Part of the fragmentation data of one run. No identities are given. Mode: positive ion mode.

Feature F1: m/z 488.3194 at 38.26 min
| Product m/z | int % |
| :-: | :-: |
| 120.966 | 15 |
| 145.996 | 12 |
| 176.992 | 75 |
| 195.002 | 12 |
| 427.256 | 8 |
| 445.268 | 100 |
| 446.273 | 20 |
| 447.284 | 21 |
| 485.110 | 10 |
| 486.119 | 12 |

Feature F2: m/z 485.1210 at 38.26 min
| Product m/z | int % |
| :-: | :-: |
| 120.967 | 12 |
| 145.998 | 11 |
| 176.992 | 76 |
| 195.002 | 11 |
| 226.048 | 4 |
| 301.058 | 5 |
| 365.300 | 18 |
| 427.257 | 10 |
| 445.269 | 100 |
| 446.270 | 7 |

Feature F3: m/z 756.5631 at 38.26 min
| Product m/z | int % |
| :-: | :-: |
| 146.982 | 59 |
| 184.073 | 100 |
| 361.274 | 23 |
| 510.287 | 11 |
| 551.500 | 17 |
| 573.484 | 30 |
| 574.490 | 17 |
| 697.480 | 38 |
| 698.481 | 15 |
| 756.552 | 42 |

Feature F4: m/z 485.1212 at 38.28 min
| Product m/z | int % |
| :-: | :-: |
| 120.966 | 12 |
| 145.997 | 13 |
| 176.993 | 62 |
| 195.002 | 14 |
| 301.062 | 4 |
| 365.302 | 9 |
| 427.259 | 5 |
| 445.269 | 100 |
| 446.271 | 5 |

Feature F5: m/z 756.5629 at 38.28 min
| Product m/z | int % |
| :-: | :-: |
| 146.982 | 84 |
| 184.073 | 100 |
| 361.273 | 17 |
| 362.276 | 17 |
| 392.293 | 7 |
| 551.505 | 10 |
| 573.485 | 24 |
| 574.485 | 15 |
| 697.480 | 37 |
| 698.486 | 14 |

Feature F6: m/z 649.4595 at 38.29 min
| Product m/z | int % |
| :-: | :-: |
| 125.018 | 6 |
| 184.071 | 13 |
| 226.958 | 8 |
| 449.236 | 14 |
| 452.250 | 7 |
| 473.311 | 6 |
| 510.299 | 21 |
| 511.296 | 20 |
| 512.310 | 6 |
| 649.453 | 100 |

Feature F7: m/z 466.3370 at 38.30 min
| Product m/z | int % |
| :-: | :-: |
| 155.010 | 12 |
| 294.316 | 100 |
| 295.319 | 16 |
| 299.060 | 3 |
| 312.327 | 21 |
| 313.328 | 4 |
| 392.291 | 9 |

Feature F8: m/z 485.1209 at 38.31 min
| Product m/z | int % |
| :-: | :-: |
| 120.965 | 14 |
| 145.997 | 10 |
| 176.992 | 87 |
| 195.003 | 12 |
| 281.049 | 4 |
| 302.057 | 5 |
| 365.301 | 14 |
| 427.256 | 11 |
| 445.268 | 100 |
| 446.270 | 9 |

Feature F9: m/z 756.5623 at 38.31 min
| Product m/z | int % |
| :-: | :-: |
| 146.982 | 63 |
| 184.073 | 100 |
| 185.074 | 10 |
| 361.271 | 10 |
| 362.277 | 9 |
| 573.485 | 16 |
| 574.495 | 10 |
| 697.477 | 32 |
| 698.481 | 13 |
| 756.552 | 33 |

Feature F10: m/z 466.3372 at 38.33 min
| Product m/z | int % |
| :-: | :-: |
| 155.011 | 6 |
| 223.064 | 4 |
| 225.043 | 4 |
| 294.316 | 100 |
| 295.318 | 20 |
| 299.064 | 4 |
| 312.326 | 21 |
| 313.329 | 4 |
| 392.291 | 6 |
| 464.308 | 4 |

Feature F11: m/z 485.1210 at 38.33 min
| Product m/z | int % |
| :-: | :-: |
| 120.965 | 12 |
| 145.998 | 10 |
| 164.008 | 4 |
| 176.992 | 65 |
| 195.002 | 8 |
| 225.043 | 6 |
| 365.301 | 10 |
| 427.260 | 10 |
| 445.268 | 100 |
| 446.276 | 7 |

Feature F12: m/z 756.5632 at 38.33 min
| Product m/z | int % |
| :-: | :-: |
| 120.968 | 8 |
| 146.981 | 69 |
| 184.073 | 100 |
| 361.274 | 7 |
| 362.275 | 12 |
| 551.502 | 12 |
| 573.482 | 34 |
| 574.481 | 11 |
| 697.480 | 25 |
| 698.479 | 18 |

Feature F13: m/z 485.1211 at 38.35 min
| Product m/z | int % |
| :-: | :-: |
| 120.967 | 11 |
| 146.000 | 9 |
| 176.992 | 75 |
| 195.002 | 8 |
| 294.319 | 5 |
| 299.063 | 7 |
| 365.299 | 13 |
| 427.260 | 8 |
| 445.270 | 100 |
| 446.269 | 14 |

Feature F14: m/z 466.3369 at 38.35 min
| Product m/z | int % |
| :-: | :-: |
| 98.986 | 4 |
| 155.011 | 13 |
| 223.064 | 5 |
| 225.044 | 4 |
| 226.044 | 4 |
| 294.316 | 100 |
| 295.319 | 26 |
| 312.326 | 23 |
| 313.332 | 6 |
| 392.292 | 8 |

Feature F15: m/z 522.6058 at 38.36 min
| Product m/z | int % |
| :-: | :-: |
| 105.034 | 44 |
| 177.091 | 100 |
| 178.094 | 54 |
| 200.099 | 89 |
| 223.076 | 41 |
| 323.308 | 41 |
| 345.132 | 62 |
| 362.281 | 41 |
| 399.181 | 39 |
| 413.076 | 39 |

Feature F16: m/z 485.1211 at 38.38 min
| Product m/z | int % |
| :-: | :-: |
| 120.967 | 9 |
| 145.998 | 5 |
| 176.993 | 44 |
| 195.001 | 6 |
| 223.064 | 7 |
| 301.063 | 8 |
| 365.304 | 14 |
| 427.257 | 8 |
| 445.269 | 100 |
| 446.272 | 5 |

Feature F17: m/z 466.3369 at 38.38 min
| Product m/z | int % |
| :-: | :-: |
| 98.984 | 5 |
| 155.010 | 8 |
| 223.064 | 5 |
| 225.043 | 7 |
| 294.315 | 100 |
| 295.318 | 19 |
| 299.062 | 7 |
| 301.062 | 6 |
| 312.326 | 31 |
| 392.293 | 6 |

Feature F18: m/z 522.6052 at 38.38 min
| Product m/z | int % |
| :-: | :-: |
| 177.092 | 100 |
| 178.095 | 35 |
| 185.986 | 33 |
| 227.124 | 33 |
| 230.110 | 35 |
| 234.070 | 33 |
| 270.319 | 70 |
| 345.127 | 36 |
| 450.298 | 35 |
| 520.583 | 46 |

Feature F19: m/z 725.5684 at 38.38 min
| Product m/z | int % |
| :-: | :-: |
| 146.984 | 30 |
| 184.073 | 75 |
| 226.954 | 10 |
| 307.300 | 14 |
| 339.287 | 32 |
| 449.239 | 13 |
| 542.488 | 71 |
| 543.496 | 23 |
| 666.483 | 100 |
| 667.485 | 74 |

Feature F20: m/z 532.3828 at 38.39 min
| Product m/z | int % |
| :-: | :-: |
| 104.107 | 74 |
| 105.112 | 7 |
| 146.981 | 8 |
| 188.986 | 3 |
| 471.283 | 23 |
| 472.291 | 8 |
| 473.300 | 100 |
| 474.305 | 24 |
| 475.309 | 3 |
| 532.375 | 18 |

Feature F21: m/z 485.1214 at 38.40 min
| Product m/z | int % |
| :-: | :-: |
| 120.965 | 16 |
| 145.999 | 15 |
| 176.993 | 74 |
| 195.000 | 9 |
| 223.066 | 19 |
| 227.040 | 17 |
| 365.299 | 15 |
| 427.259 | 12 |
| 445.269 | 100 |
| 446.268 | 12 |

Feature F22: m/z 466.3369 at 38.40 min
| Product m/z | int % |
| :-: | :-: |
| 155.011 | 11 |
| 207.035 | 6 |
| 223.062 | 8 |
| 224.064 | 8 |
| 225.044 | 10 |
| 294.316 | 100 |
| 295.318 | 18 |
| 299.063 | 7 |
| 300.063 | 10 |
| 312.325 | 24 |

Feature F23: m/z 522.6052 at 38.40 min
| Product m/z | int % |
| :-: | :-: |
| 104.107 | 48 |
| 105.033 | 46 |
| 177.091 | 100 |
| 270.313 | 67 |
| 299.341 | 50 |
| 308.206 | 48 |
| 450.231 | 62 |
| 507.226 | 50 |
| 508.234 | 50 |
| 520.378 | 52 |

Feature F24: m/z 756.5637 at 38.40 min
| Product m/z | int % |
| :-: | :-: |
| 146.981 | 60 |
| 184.074 | 100 |
| 361.277 | 24 |
| 362.279 | 13 |
| 392.287 | 12 |
| 573.484 | 22 |
| 574.503 | 12 |
| 697.476 | 41 |
| 698.480 | 11 |
| 756.553 | 28 |

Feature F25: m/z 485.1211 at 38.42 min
| Product m/z | int % |
| :-: | :-: |
| 45.071 | 19 |
| 120.970 | 10 |
| 176.992 | 73 |
| 195.004 | 12 |
| 227.036 | 21 |
| 301.058 | 13 |
| 427.260 | 12 |
| 445.267 | 100 |
| 445.324 | 10 |
| 446.269 | 17 |

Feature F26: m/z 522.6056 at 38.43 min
| Product m/z | int % |
| :-: | :-: |
| 142.056 | 40 |
| 177.090 | 100 |
| 230.115 | 52 |
| 270.312 | 64 |
| 294.311 | 40 |
| 298.343 | 88 |
| 382.203 | 45 |
| 494.594 | 43 |
| 519.342 | 45 |
| 519.378 | 69 |

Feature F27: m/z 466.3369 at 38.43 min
| Product m/z | int % |
| :-: | :-: |
| 207.033 | 14 |
| 223.063 | 19 |
| 225.044 | 24 |
| 294.315 | 100 |
| 295.319 | 27 |
| 299.061 | 26 |
| 300.063 | 19 |
| 301.059 | 12 |
| 312.326 | 36 |
| 313.328 | 10 |

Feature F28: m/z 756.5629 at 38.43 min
| Product m/z | int % |
| :-: | :-: |
| 146.982 | 61 |
| 184.074 | 100 |
| 339.285 | 12 |
| 361.272 | 12 |
| 362.276 | 13 |
| 573.484 | 33 |
| 574.487 | 11 |
| 697.473 | 33 |
| 698.476 | 15 |
| 756.553 | 47 |

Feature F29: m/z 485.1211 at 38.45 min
| Product m/z | int % |
| :-: | :-: |
| 120.965 | 13 |
| 176.992 | 33 |
| 195.002 | 13 |
| 223.063 | 13 |
| 225.062 | 14 |
| 299.083 | 12 |
| 300.061 | 11 |
| 365.306 | 14 |
| 445.268 | 100 |
| 446.276 | 13 |

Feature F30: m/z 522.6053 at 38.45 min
| Product m/z | int % |
| :-: | :-: |
| 105.032 | 1 |
| 177.092 | 1 |
| 184.070 | 1 |
| 270.318 | 1 |
| 298.349 | 2 |
| 399.180 | 1 |
| 422.224 | 1 |
| 520.389 | 1 |
| 520.577 | 1 |
| 522.597 | 100 |

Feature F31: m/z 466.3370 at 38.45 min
| Product m/z | int % |
| :-: | :-: |
| 223.063 | 25 |
| 224.064 | 20 |
| 225.042 | 28 |
| 281.047 | 17 |
| 294.316 | 100 |
| 295.318 | 26 |
| 299.061 | 25 |
| 300.062 | 15 |
| 301.062 | 15 |
| 312.325 | 17 |

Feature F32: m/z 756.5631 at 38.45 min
| Product m/z | int % |
| :-: | :-: |
| 146.982 | 61 |
| 184.073 | 100 |
| 203.178 | 8 |
| 361.276 | 7 |
| 363.288 | 7 |
| 551.507 | 8 |
| 573.483 | 28 |
| 574.490 | 11 |
| 697.481 | 17 |
| 698.478 | 17 |

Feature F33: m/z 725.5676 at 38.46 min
| Product m/z | int % |
| :-: | :-: |
| 146.981 | 32 |
| 184.074 | 89 |
| 226.947 | 15 |
| 339.292 | 25 |
| 542.489 | 100 |
| 543.497 | 16 |
| 666.485 | 82 |
| 667.496 | 44 |
| 668.467 | 18 |
| 725.561 | 55 |

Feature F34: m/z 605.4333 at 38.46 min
| Product m/z | int % |
| :-: | :-: |
| 133.087 | 4 |
| 200.954 | 3 |
| 226.959 | 3 |
| 282.294 | 3 |
| 512.343 | 4 |
| 536.260 | 4 |
| 558.234 | 3 |
| 603.360 | 6 |
| 603.492 | 3 |
| 605.425 | 100 |

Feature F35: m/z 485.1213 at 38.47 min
| Product m/z | int % |
| :-: | :-: |
| 120.968 | 27 |
| 145.997 | 33 |
| 176.993 | 79 |
| 224.063 | 36 |
| 225.058 | 22 |
| 282.048 | 21 |
| 283.044 | 19 |
| 299.062 | 21 |
| 365.304 | 25 |
| 445.268 | 100 |

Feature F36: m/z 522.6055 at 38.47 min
| Product m/z | int % |
| :-: | :-: |
| 177.092 | 83 |
| 361.268 | 100 |

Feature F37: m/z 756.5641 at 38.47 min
| Product m/z | int % |
| :-: | :-: |
| 146.981 | 55 |
| 184.073 | 100 |
| 226.950 | 13 |
| 361.275 | 18 |
| 551.500 | 8 |
| 573.488 | 24 |
| 697.482 | 19 |
| 698.474 | 7 |
| 725.569 | 8 |
| 756.553 | 28 |

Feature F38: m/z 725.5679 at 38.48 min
| Product m/z | int % |
| :-: | :-: |
| 146.981 | 22 |
| 164.011 | 9 |
| 184.072 | 33 |
| 226.950 | 14 |
| 542.491 | 45 |
| 543.487 | 20 |
| 544.487 | 10 |
| 666.479 | 100 |
| 667.489 | 28 |
| 668.498 | 15 |

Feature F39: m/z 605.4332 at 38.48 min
| Product m/z | int % |
| :-: | :-: |
| 129.989 | 100 |
| 132.990 | 51 |
| 147.045 | 47 |
| 161.115 | 47 |
| 177.115 | 56 |
| 226.953 | 76 |
| 233.126 | 49 |
| 305.246 | 64 |
| 466.314 | 51 |
| 603.362 | 53 |

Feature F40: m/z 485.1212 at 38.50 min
| Product m/z | int % |
| :-: | :-: |
| 120.966 | 16 |
| 176.992 | 58 |
| 195.007 | 16 |
| 209.027 | 32 |
| 299.066 | 27 |
| 301.063 | 21 |
| 302.067 | 23 |
| 357.067 | 24 |
| 365.303 | 17 |
| 445.268 | 100 |

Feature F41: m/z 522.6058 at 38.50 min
| Product m/z | int % |
| :-: | :-: |
| 133.089 | 47 |
| 177.090 | 60 |
| 270.311 | 98 |
| 298.347 | 100 |
| 319.196 | 42 |
| 381.178 | 40 |
| 399.192 | 40 |
| 520.230 | 42 |
| 520.366 | 45 |

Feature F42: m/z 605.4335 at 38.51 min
| Product m/z | int % |
| :-: | :-: |
| 133.094 | 67 |
| 134.086 | 67 |
| 200.949 | 58 |
| 226.951 | 61 |
| 242.919 | 64 |
| 261.221 | 67 |
| 306.245 | 100 |
| 475.249 | 72 |
| 487.330 | 64 |
| 536.300 | 58 |

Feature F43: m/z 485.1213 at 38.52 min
| Product m/z | int % |
| :-: | :-: |
| 176.993 | 57 |
| 195.004 | 33 |
| 223.065 | 33 |
| 224.063 | 45 |
| 225.057 | 44 |
| 226.050 | 40 |
| 301.061 | 60 |
| 302.058 | 38 |
| 445.271 | 100 |
| 446.270 | 35 |

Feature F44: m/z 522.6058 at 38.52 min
| Product m/z | int % |
| :-: | :-: |
| 177.090 | 78 |
| 200.100 | 43 |
| 230.115 | 40 |
| 243.119 | 48 |
| 270.316 | 100 |
| 298.344 | 40 |
| 322.033 | 40 |
| 391.152 | 42 |
| 464.089 | 37 |
| 519.374 | 36 |

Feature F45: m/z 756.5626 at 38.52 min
| Product m/z | int % |
| :-: | :-: |
| 146.982 | 58 |
| 184.073 | 100 |
| 185.074 | 8 |
| 361.276 | 18 |
| 362.277 | 8 |
| 551.506 | 10 |
| 573.487 | 18 |
| 697.476 | 25 |
| 698.485 | 16 |
| 756.554 | 25 |

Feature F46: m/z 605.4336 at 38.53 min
| Product m/z | int % |
| :-: | :-: |
| 164.982 | 4 |
| 213.005 | 4 |
| 233.117 | 3 |
| 265.967 | 5 |
| 336.937 | 3 |
| 446.871 | 3 |
| 589.371 | 4 |
| 603.411 | 5 |
| 603.427 | 6 |
| 605.425 | 100 |

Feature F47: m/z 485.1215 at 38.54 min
| Product m/z | int % |
| :-: | :-: |
| 176.991 | 100 |
| 208.034 | 32 |
| 223.063 | 64 |
| 224.067 | 31 |
| 225.062 | 46 |
| 227.042 | 31 |
| 299.062 | 32 |
| 301.063 | 46 |
| 302.053 | 40 |
| 445.268 | 96 |

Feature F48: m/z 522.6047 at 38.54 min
| Product m/z | int % |
| :-: | :-: |
| 104.107 | 1 |
| 120.966 | 1 |
| 177.097 | 1 |
| 228.195 | 1 |
| 270.320 | 1 |
| 298.277 | 1 |
| 298.344 | 1 |
| 339.291 | 1 |
| 519.380 | 1 |
| 522.597 | 100 |

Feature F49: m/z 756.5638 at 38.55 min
| Product m/z | int % |
| :-: | :-: |
| 146.982 | 42 |
| 184.073 | 100 |
| 226.955 | 6 |
| 361.271 | 14 |
| 362.277 | 10 |
| 363.292 | 6 |
| 552.503 | 6 |
| 573.482 | 22 |
| 697.472 | 15 |
| 698.485 | 10 |

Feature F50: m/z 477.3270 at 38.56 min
| Product m/z | int % |
| :-: | :-: |
| 167.054 | 27 |
| 223.065 | 100 |
| 224.063 | 23 |
| 225.042 | 47 |
| 281.051 | 51 |
| 285.009 | 34 |
| 299.061 | 77 |
| 355.068 | 24 |
| 474.352 | 30 |
| 475.346 | 24 |

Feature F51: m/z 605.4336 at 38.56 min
| Product m/z | int % |
| :-: | :-: |
| 158.985 | 5 |
| 166.992 | 5 |
| 200.950 | 6 |
| 226.949 | 8 |
| 236.101 | 5 |
| 262.220 | 5 |
| 336.922 | 5 |
| 490.037 | 5 |
| 536.303 | 6 |
| 605.426 | 100 |

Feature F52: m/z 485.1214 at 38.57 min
| Product m/z | int % |
| :-: | :-: |
| 176.991 | 42 |
| 207.031 | 21 |
| 223.066 | 45 |
| 225.062 | 26 |
| 227.032 | 32 |
| 281.051 | 25 |
| 287.007 | 26 |
| 300.061 | 36 |
| 302.060 | 28 |
| 445.268 | 100 |

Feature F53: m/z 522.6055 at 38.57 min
| Product m/z | int % |
| :-: | :-: |
| 177.090 | 100 |
| 251.121 | 36 |
| 268.263 | 28 |
| 270.316 | 37 |
| 298.345 | 46 |
| 378.179 | 29 |
| 381.187 | 42 |
| 437.249 | 29 |
| 483.348 | 29 |
| 519.388 | 41 |

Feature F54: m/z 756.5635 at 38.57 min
| Product m/z | int % |
| :-: | :-: |
| 120.965 | 7 |
| 146.982 | 57 |
| 184.073 | 100 |
| 361.272 | 20 |
| 392.293 | 7 |
| 551.500 | 7 |
| 573.484 | 22 |
| 697.478 | 23 |
| 698.471 | 11 |
| 756.553 | 29 |

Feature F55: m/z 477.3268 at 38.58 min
| Product m/z | int % |
| :-: | :-: |
| 186.087 | 28 |
| 207.033 | 27 |
| 223.064 | 100 |
| 225.044 | 59 |
| 281.052 | 43 |
| 285.013 | 32 |
| 299.062 | 99 |
| 355.069 | 38 |
| 474.349 | 54 |
| 475.347 | 43 |

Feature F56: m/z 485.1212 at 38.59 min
| Product m/z | int % |
| :-: | :-: |
| 176.993 | 57 |
| 195.001 | 25 |
| 208.037 | 34 |
| 225.047 | 28 |
| 227.043 | 57 |
| 284.047 | 25 |
| 301.063 | 62 |
| 302.060 | 30 |
| 375.088 | 28 |
| 445.264 | 100 |

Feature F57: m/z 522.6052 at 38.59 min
| Product m/z | int % |
| :-: | :-: |
| 105.036 | 50 |
| 111.040 | 48 |
| 177.095 | 100 |
| 184.074 | 58 |
| 232.079 | 52 |
| 296.335 | 82 |
| 421.226 | 54 |
| 519.389 | 62 |
| 520.355 | 50 |
| 520.383 | 78 |

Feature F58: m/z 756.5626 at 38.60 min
| Product m/z | int % |
| :-: | :-: |
| 146.982 | 52 |
| 164.009 | 7 |
| 184.073 | 100 |
| 226.948 | 6 |
| 361.270 | 15 |
| 362.270 | 7 |
| 486.108 | 6 |
| 551.501 | 12 |
| 573.488 | 14 |
| 697.475 | 26 |

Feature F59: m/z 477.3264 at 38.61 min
| Product m/z | int % |
| :-: | :-: |
| 149.045 | 5 |
| 223.061 | 33 |
| 225.043 | 17 |
| 281.051 | 7 |
| 299.059 | 27 |
| 344.223 | 5 |
| 355.072 | 7 |
| 474.350 | 11 |
| 475.338 | 6 |
| 477.320 | 100 |

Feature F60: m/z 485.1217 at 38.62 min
| Product m/z | int % |
| :-: | :-: |
| 176.994 | 45 |
| 195.005 | 65 |
| 223.064 | 40 |
| 224.063 | 40 |
| 226.046 | 40 |
| 283.045 | 38 |
| 299.056 | 65 |
| 300.064 | 39 |
| 365.302 | 65 |
| 445.277 | 100 |

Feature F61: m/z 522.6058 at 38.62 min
| Product m/z | int % |
| :-: | :-: |
| 164.010 | 46 |
| 177.093 | 100 |
| 270.313 | 65 |
| 281.046 | 48 |
| 287.148 | 52 |
| 298.344 | 52 |
| 299.088 | 60 |
| 481.221 | 48 |
| 519.358 | 67 |
| 520.594 | 54 |

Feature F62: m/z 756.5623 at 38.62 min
| Product m/z | int % |
| :-: | :-: |
| 146.981 | 44 |
| 164.006 | 5 |
| 184.073 | 100 |
| 361.271 | 9 |
| 573.489 | 17 |
| 574.489 | 8 |
| 697.475 | 15 |
| 698.482 | 10 |
| 725.548 | 5 |
| 756.554 | 15 |

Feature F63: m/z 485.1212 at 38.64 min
| Product m/z | int % |
| :-: | :-: |
| 97.065 | 42 |
| 176.993 | 51 |
| 185.057 | 42 |
| 195.003 | 49 |
| 224.063 | 49 |
| 225.065 | 52 |
| 283.050 | 52 |
| 301.059 | 100 |
| 302.062 | 80 |
| 445.270 | 85 |

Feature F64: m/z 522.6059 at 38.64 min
| Product m/z | int % |
| :-: | :-: |
| 124.936 | 54 |
| 158.964 | 61 |
| 177.091 | 100 |
| 248.068 | 56 |
| 259.110 | 93 |
| 303.142 | 54 |
| 390.228 | 68 |
| 400.951 | 73 |
| 487.285 | 63 |
| 519.836 | 63 |

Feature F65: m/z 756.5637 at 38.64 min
| Product m/z | int % |
| :-: | :-: |
| 146.981 | 64 |
| 184.073 | 100 |
| 185.081 | 8 |
| 361.273 | 15 |
| 551.502 | 10 |
| 573.484 | 13 |
| 574.492 | 9 |
| 697.478 | 29 |
| 698.473 | 10 |
| 756.554 | 41 |

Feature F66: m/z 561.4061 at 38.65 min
| Product m/z | int % |
| :-: | :-: |
| 104.109 | 58 |
| 189.022 | 40 |
| 350.273 | 54 |
| 391.190 | 48 |
| 407.282 | 42 |
| 421.201 | 46 |
| 478.373 | 42 |
| 499.306 | 100 |
| 559.349 | 54 |
| 559.508 | 46 |

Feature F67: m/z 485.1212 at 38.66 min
| Product m/z | int % |
| :-: | :-: |
| 176.995 | 39 |
| 195.001 | 43 |
| 224.063 | 60 |
| 284.055 | 40 |
| 299.057 | 31 |
| 301.058 | 32 |
| 302.065 | 29 |
| 347.191 | 32 |
| 445.267 | 100 |
| 446.280 | 39 |

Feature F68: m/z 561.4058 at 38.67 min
| Product m/z | int % |
| :-: | :-: |
| 104.110 | 2 |
| 133.089 | 2 |
| 146.982 | 5 |
| 165.086 | 2 |
| 228.084 | 2 |
| 251.118 | 2 |
| 261.169 | 2 |
| 353.110 | 2 |
| 559.386 | 3 |
| 561.398 | 100 |

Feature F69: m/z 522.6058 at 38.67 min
| Product m/z | int % |
| :-: | :-: |
| 105.032 | 48 |
| 112.046 | 66 |
| 125.134 | 52 |
| 142.946 | 52 |
| 177.091 | 100 |
| 273.031 | 52 |
| 298.345 | 80 |
| 345.242 | 57 |
| 345.977 | 50 |
| 519.364 | 89 |

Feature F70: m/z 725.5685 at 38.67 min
| Product m/z | int % |
| :-: | :-: |
| 146.981 | 32 |
| 184.073 | 47 |
| 226.953 | 24 |
| 339.283 | 19 |
| 542.487 | 71 |
| 543.493 | 40 |
| 666.482 | 100 |
| 667.482 | 55 |
| 668.487 | 16 |
| 725.558 | 79 |

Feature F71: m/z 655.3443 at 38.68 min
| Product m/z | int % |
| :-: | :-: |
| 125.131 | 4 |
| 147.059 | 4 |
| 148.052 | 7 |
| 222.082 | 4 |
| 324.320 | 5 |
| 337.101 | 4 |
| 533.381 | 5 |
| 653.425 | 13 |
| 653.819 | 4 |
| 655.335 | 100 |

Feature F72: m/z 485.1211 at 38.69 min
| Product m/z | int % |
| :-: | :-: |
| 176.993 | 78 |
| 195.002 | 42 |
| 223.065 | 47 |
| 225.062 | 38 |
| 226.051 | 39 |
| 228.048 | 55 |
| 300.061 | 42 |
| 315.156 | 31 |
| 445.269 | 100 |
| 445.347 | 30 |

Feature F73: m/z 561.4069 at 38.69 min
| Product m/z | int % |
| :-: | :-: |
| 123.041 | 83 |
| 223.082 | 57 |
| 226.955 | 57 |
| 277.176 | 52 |
| 499.322 | 100 |
| 500.325 | 91 |
| 514.258 | 54 |
| 552.570 | 54 |
| 559.324 | 63 |
| 559.371 | 61 |

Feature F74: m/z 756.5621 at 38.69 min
| Product m/z | int % |
| :-: | :-: |
| 146.982 | 51 |
| 184.074 | 100 |
| 361.271 | 13 |
| 362.276 | 12 |
| 551.506 | 7 |
| 552.512 | 7 |
| 573.483 | 21 |
| 697.477 | 20 |
| 698.483 | 13 |
| 756.552 | 28 |

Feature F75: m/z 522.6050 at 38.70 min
| Product m/z | int % |
| :-: | :-: |
| 120.965 | 29 |
| 127.148 | 29 |
| 140.080 | 37 |
| 167.975 | 31 |
| 177.093 | 100 |
| 233.156 | 33 |
| 271.319 | 45 |
| 377.441 | 31 |
| 519.372 | 79 |
| 520.682 | 31 |

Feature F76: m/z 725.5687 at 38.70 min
| Product m/z | int % |
| :-: | :-: |
| 146.981 | 13 |
| 184.073 | 43 |
| 185.075 | 20 |
| 226.953 | 13 |
| 339.287 | 25 |
| 542.489 | 89 |
| 543.501 | 17 |
| 666.484 | 100 |
| 667.489 | 37 |
| 668.498 | 14 |

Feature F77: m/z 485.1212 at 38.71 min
| Product m/z | int % |
| :-: | :-: |
| 133.087 | 34 |
| 210.041 | 51 |
| 223.063 | 97 |
| 224.069 | 63 |
| 225.045 | 79 |
| 282.053 | 38 |
| 301.058 | 99 |
| 302.068 | 63 |
| 357.068 | 39 |
| 445.269 | 100 |

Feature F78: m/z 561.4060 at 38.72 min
| Product m/z | int % |
| :-: | :-: |
| 184.074 | 73 |
| 244.219 | 87 |
| 259.162 | 70 |
| 261.214 | 77 |
| 284.282 | 70 |
| 307.184 | 70 |
| 354.169 | 80 |
| 526.827 | 77 |
| 559.336 | 87 |
| 559.376 | 100 |

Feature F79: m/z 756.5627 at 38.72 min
| Product m/z | int % |
| :-: | :-: |
| 146.982 | 98 |
| 164.006 | 11 |
| 184.073 | 100 |
| 226.950 | 11 |
| 361.275 | 17 |
| 551.500 | 11 |
| 552.506 | 10 |
| 573.489 | 20 |
| 697.477 | 15 |
| 698.494 | 13 |

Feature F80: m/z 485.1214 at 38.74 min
| Product m/z | int % |
| :-: | :-: |
| 176.993 | 37 |
| 223.063 | 38 |
| 225.065 | 34 |
| 227.045 | 29 |
| 229.036 | 29 |
| 301.064 | 49 |
| 302.055 | 43 |
| 411.098 | 30 |
| 427.251 | 57 |
| 445.269 | 100 |

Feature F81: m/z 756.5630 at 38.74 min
| Product m/z | int % |
| :-: | :-: |
| 146.982 | 60 |
| 184.072 | 100 |
| 361.274 | 11 |
| 362.276 | 12 |
| 392.299 | 11 |
| 551.501 | 10 |
| 573.484 | 15 |
| 574.483 | 16 |
| 697.480 | 29 |
| 698.483 | 16 |

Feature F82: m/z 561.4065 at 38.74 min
| Product m/z | int % |
| :-: | :-: |
| 99.117 | 54 |
| 145.098 | 61 |
| 147.081 | 59 |
| 164.107 | 83 |
| 296.145 | 61 |
| 365.227 | 100 |
| 474.823 | 61 |
| 499.324 | 98 |
| 500.328 | 90 |
| 559.342 | 73 |

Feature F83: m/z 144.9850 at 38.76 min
| Product m/z | int % |
| :-: | :-: |
| 103.954 | 36 |
| 104.959 | 4 |
| 105.934 | 7 |
| 105.952 | 23 |
| 121.966 | 100 |
| 122.969 | 9 |
| 123.963 | 31 |
| 131.931 | 7 |
| 131.962 | 50 |
| 133.959 | 18 |

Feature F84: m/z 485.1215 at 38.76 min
| Product m/z | int % |
| :-: | :-: |
| 176.988 | 61 |
| 209.026 | 37 |
| 226.057 | 69 |
| 301.058 | 55 |
| 302.055 | 77 |
| 329.186 | 35 |
| 343.217 | 37 |
| 347.198 | 39 |
| 445.267 | 100 |
| 446.266 | 37 |

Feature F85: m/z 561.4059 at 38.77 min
| Product m/z | int % |
| :-: | :-: |
| 104.107 | 39 |
| 189.101 | 45 |
| 273.169 | 43 |
| 419.355 | 39 |
| 483.741 | 39 |
| 491.358 | 39 |
| 501.332 | 43 |
| 504.154 | 41 |
| 508.310 | 47 |
| 559.341 | 100 |

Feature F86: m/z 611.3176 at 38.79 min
| Product m/z | int % |
| :-: | :-: |
| 95.085 | 3 |
| 135.004 | 5 |
| 138.055 | 9 |
| 149.060 | 3 |
| 168.063 | 5 |
| 226.952 | 5 |
| 264.267 | 5 |
| 529.751 | 3 |
| 609.398 | 27 |
| 611.309 | 100 |

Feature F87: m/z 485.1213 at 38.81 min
| Product m/z | int % |
| :-: | :-: |
| 176.990 | 100 |
| 224.061 | 57 |
| 225.177 | 42 |
| 226.047 | 52 |
| 300.068 | 43 |
| 301.052 | 72 |
| 357.056 | 45 |
| 445.263 | 58 |
| 470.211 | 40 |
| 483.382 | 45 |

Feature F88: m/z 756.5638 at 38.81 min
| Product m/z | int % |
| :-: | :-: |
| 146.982 | 58 |
| 184.074 | 100 |
| 185.072 | 8 |
| 361.272 | 15 |
| 362.275 | 10 |
| 551.501 | 10 |
| 573.487 | 29 |
| 574.491 | 8 |
| 697.477 | 19 |
| 698.485 | 14 |

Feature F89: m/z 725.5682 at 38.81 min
| Product m/z | int % |
| :-: | :-: |
| 146.981 | 18 |
| 184.073 | 49 |
| 185.078 | 16 |
| 542.489 | 52 |
| 543.492 | 29 |
| 666.481 | 100 |
| 667.488 | 45 |
| 668.488 | 16 |
| 722.320 | 15 |
| 725.559 | 55 |

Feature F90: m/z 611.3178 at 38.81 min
| Product m/z | int % |
| :-: | :-: |
| 138.053 | 29 |
| 168.065 | 26 |
| 226.952 | 31 |
| 264.268 | 38 |
| 270.975 | 24 |
| 305.253 | 23 |
| 343.229 | 24 |
| 492.327 | 20 |
| 609.309 | 25 |
| 609.400 | 100 |

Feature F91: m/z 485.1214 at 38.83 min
| Product m/z | int % |
| :-: | :-: |
| 140.082 | 41 |
| 176.993 | 71 |
| 223.070 | 65 |
| 286.077 | 43 |
| 299.061 | 46 |
| 300.062 | 43 |
| 302.052 | 52 |
| 347.198 | 56 |
| 427.249 | 54 |
| 445.276 | 100 |

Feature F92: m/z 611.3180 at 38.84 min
| Product m/z | int % |
| :-: | :-: |
| 115.037 | 19 |
| 138.058 | 21 |
| 204.084 | 34 |
| 226.956 | 20 |
| 264.270 | 32 |
| 264.925 | 20 |
| 265.265 | 23 |
| 270.978 | 21 |
| 381.355 | 26 |
| 609.395 | 100 |

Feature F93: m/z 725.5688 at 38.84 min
| Product m/z | int % |
| :-: | :-: |
| 146.981 | 17 |
| 184.075 | 69 |
| 185.077 | 13 |
| 361.274 | 12 |
| 542.489 | 37 |
| 543.498 | 20 |
| 544.501 | 13 |
| 666.484 | 100 |
| 667.483 | 27 |
| 668.480 | 24 |

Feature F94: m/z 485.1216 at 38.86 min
| Product m/z | int % |
| :-: | :-: |
| 207.029 | 51 |
| 224.066 | 57 |
| 225.049 | 67 |
| 241.817 | 53 |
| 300.062 | 59 |
| 301.056 | 63 |
| 355.235 | 65 |
| 445.275 | 100 |
| 483.153 | 59 |
| 483.236 | 51 |

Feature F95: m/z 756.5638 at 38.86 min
| Product m/z | int % |
| :-: | :-: |
| 146.982 | 51 |
| 184.073 | 100 |
| 361.279 | 21 |
| 362.274 | 8 |
| 551.504 | 15 |
| 552.502 | 8 |
| 573.483 | 27 |
| 574.495 | 11 |
| 697.483 | 28 |
| 698.479 | 11 |

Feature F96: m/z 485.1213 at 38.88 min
| Product m/z | int % |
| :-: | :-: |
| 124.090 | 44 |
| 175.138 | 43 |
| 210.043 | 38 |
| 223.783 | 38 |
| 225.061 | 98 |
| 227.038 | 38 |
| 301.058 | 66 |
| 347.185 | 44 |
| 365.303 | 38 |
| 445.267 | 100 |

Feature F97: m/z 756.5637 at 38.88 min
| Product m/z | int % |
| :-: | :-: |
| 146.982 | 47 |
| 184.073 | 100 |
| 226.950 | 9 |
| 361.269 | 20 |
| 362.277 | 9 |
| 551.499 | 7 |
| 573.484 | 17 |
| 574.486 | 13 |
| 697.479 | 23 |
| 698.479 | 14 |

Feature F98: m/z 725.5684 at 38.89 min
| Product m/z | int % |
| :-: | :-: |
| 146.981 | 14 |
| 164.007 | 20 |
| 184.073 | 100 |
| 339.293 | 24 |
| 542.490 | 79 |
| 543.495 | 41 |
| 666.487 | 75 |
| 667.486 | 43 |
| 668.488 | 14 |
| 722.326 | 14 |

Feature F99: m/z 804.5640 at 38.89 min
| Product m/z | int % |
| :-: | :-: |
| 146.981 | 46 |
| 184.072 | 100 |
| 226.954 | 14 |
| 362.923 | 13 |
| 386.289 | 12 |
| 621.482 | 19 |
| 622.485 | 11 |
| 745.478 | 26 |
| 746.485 | 23 |
| 756.555 | 11 |

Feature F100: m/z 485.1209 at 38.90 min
| Product m/z | int % |
| :-: | :-: |
| 176.993 | 78 |
| 223.063 | 73 |
| 224.059 | 51 |
| 225.055 | 54 |
| 227.045 | 51 |
| 227.136 | 42 |
| 261.134 | 35 |
| 301.061 | 41 |
| 445.269 | 100 |
| 446.268 | 32 |

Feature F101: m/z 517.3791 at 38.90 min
| Product m/z | int % |
| :-: | :-: |
| 120.967 | 1 |
| 155.044 | 1 |
| 176.994 | 3 |
| 193.902 | 1 |
| 453.289 | 2 |
| 471.280 | 11 |
| 472.291 | 5 |
| 473.302 | 2 |
| 515.318 | 2 |
| 517.371 | 100 |

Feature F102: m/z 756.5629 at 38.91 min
| Product m/z | int % |
| :-: | :-: |
| 146.982 | 63 |
| 184.074 | 100 |
| 361.272 | 13 |
| 362.273 | 11 |
| 363.284 | 8 |
| 573.487 | 23 |
| 574.490 | 11 |
| 666.476 | 8 |
| 697.477 | 27 |
| 698.481 | 19 |

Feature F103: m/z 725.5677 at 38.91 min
| Product m/z | int % |
| :-: | :-: |
| 146.981 | 22 |
| 184.073 | 43 |
| 339.287 | 18 |
| 363.289 | 18 |
| 542.490 | 52 |
| 543.491 | 37 |
| 666.484 | 100 |
| 667.484 | 41 |
| 668.502 | 22 |
| 722.319 | 25 |

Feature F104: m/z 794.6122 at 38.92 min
| Product m/z | int % |
| :-: | :-: |
| 146.982 | 13 |
| 164.007 | 11 |
| 184.074 | 100 |
| 666.475 | 8 |
| 725.558 | 15 |
| 732.505 | 12 |
| 735.532 | 10 |
| 736.538 | 13 |
| 737.554 | 7 |
| 791.588 | 10 |

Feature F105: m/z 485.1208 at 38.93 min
| Product m/z | int % |
| :-: | :-: |
| 107.083 | 34 |
| 176.992 | 59 |
| 223.061 | 80 |
| 225.069 | 56 |
| 294.301 | 34 |
| 299.068 | 41 |
| 301.057 | 53 |
| 347.193 | 58 |
| 445.266 | 100 |
| 457.793 | 34 |

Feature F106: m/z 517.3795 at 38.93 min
| Product m/z | int % |
| :-: | :-: |
| 160.027 | 2 |
| 176.994 | 4 |
| 177.994 | 3 |
| 220.034 | 2 |
| 453.259 | 2 |
| 471.285 | 3 |
| 472.283 | 5 |
| 473.296 | 2 |
| 474.306 | 2 |
| 517.372 | 100 |

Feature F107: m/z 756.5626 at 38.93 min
| Product m/z | int % |
| :-: | :-: |
| 146.982 | 62 |
| 184.074 | 100 |
| 226.951 | 7 |
| 361.273 | 21 |
| 551.502 | 9 |
| 573.483 | 30 |
| 574.488 | 8 |
| 697.477 | 33 |
| 698.482 | 13 |
| 756.551 | 41 |

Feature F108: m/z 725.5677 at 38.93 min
| Product m/z | int % |
| :-: | :-: |
| 184.075 | 42 |
| 542.493 | 46 |
| 543.495 | 13 |
| 544.499 | 10 |
| 666.483 | 100 |
| 667.483 | 68 |
| 721.309 | 13 |
| 722.326 | 18 |
| 723.327 | 10 |
| 725.557 | 39 |

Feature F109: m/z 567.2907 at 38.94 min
| Product m/z | int % |
| :-: | :-: |
| 149.040 | 2 |
| 158.966 | 13 |
| 226.952 | 18 |
| 294.959 | 3 |
| 298.303 | 3 |
| 508.239 | 3 |
| 537.315 | 2 |
| 564.646 | 4 |
| 565.371 | 30 |
| 567.282 | 100 |

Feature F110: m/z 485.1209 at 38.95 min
| Product m/z | int % |
| :-: | :-: |
| 176.997 | 51 |
| 195.000 | 28 |
| 207.035 | 29 |
| 209.025 | 28 |
| 223.066 | 75 |
| 227.049 | 40 |
| 299.066 | 42 |
| 301.057 | 100 |
| 302.063 | 51 |
| 445.274 | 70 |

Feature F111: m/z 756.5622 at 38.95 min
| Product m/z | int % |
| :-: | :-: |
| 146.983 | 67 |
| 184.073 | 100 |
| 361.271 | 23 |
| 362.279 | 10 |
| 393.293 | 7 |
| 441.236 | 9 |
| 551.492 | 11 |
| 573.485 | 31 |
| 697.476 | 37 |
| 698.484 | 16 |

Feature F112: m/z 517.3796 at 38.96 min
| Product m/z | int % |
| :-: | :-: |
| 176.992 | 100 |
| 177.088 | 21 |
| 191.146 | 18 |
| 195.003 | 23 |
| 453.269 | 22 |
| 471.280 | 69 |
| 472.285 | 79 |
| 473.299 | 37 |
| 514.799 | 19 |
| 515.359 | 25 |

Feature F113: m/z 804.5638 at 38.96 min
| Product m/z | int % |
| :-: | :-: |
| 146.980 | 16 |
| 184.074 | 100 |
| 226.951 | 11 |
| 362.937 | 9 |
| 621.486 | 28 |
| 622.487 | 11 |
| 745.485 | 29 |
| 746.481 | 23 |
| 747.495 | 18 |
| 804.558 | 36 |

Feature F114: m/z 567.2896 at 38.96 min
| Product m/z | int % |
| :-: | :-: |
| 119.084 | 2 |
| 158.965 | 7 |
| 160.966 | 2 |
| 226.109 | 2 |
| 226.950 | 27 |
| 297.228 | 2 |
| 321.117 | 2 |
| 350.281 | 2 |
| 565.372 | 24 |
| 567.283 | 100 |

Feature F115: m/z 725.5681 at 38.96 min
| Product m/z | int % |
| :-: | :-: |
| 184.072 | 47 |
| 226.952 | 26 |
| 339.292 | 22 |
| 542.491 | 42 |
| 543.501 | 26 |
| 666.483 | 100 |
| 667.480 | 31 |
| 668.488 | 23 |
| 722.319 | 37 |
| 725.560 | 51 |

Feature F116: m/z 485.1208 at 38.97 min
| Product m/z | int % |
| :-: | :-: |
| 145.964 | 46 |
| 145.993 | 50 |
| 176.989 | 48 |
| 224.059 | 67 |
| 225.064 | 50 |
| 301.053 | 63 |
| 304.036 | 56 |
| 443.323 | 54 |
| 445.266 | 100 |
| 482.244 | 48 |

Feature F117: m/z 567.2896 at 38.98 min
| Product m/z | int % |
| :-: | :-: |
| 96.901 | 10 |
| 141.051 | 10 |
| 158.964 | 57 |
| 226.951 | 86 |
| 227.951 | 14 |
| 312.332 | 10 |
| 363.194 | 9 |
| 441.378 | 9 |
| 565.294 | 10 |
| 565.372 | 100 |

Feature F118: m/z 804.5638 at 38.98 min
| Product m/z | int % |
| :-: | :-: |
| 146.980 | 27 |
| 184.074 | 100 |
| 185.080 | 12 |
| 226.955 | 11 |
| 621.487 | 29 |
| 622.492 | 12 |
| 623.501 | 15 |
| 745.484 | 21 |
| 746.476 | 14 |
| 804.554 | 46 |

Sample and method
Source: Homo sapiens
MS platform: maXis
Method: maXis instrument, HPLC
Material: sputum
Clinical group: cystic fibrosis
Project: CF sputum HPLC CF v non-CF maxis
Tags: Cystic Fibrosis
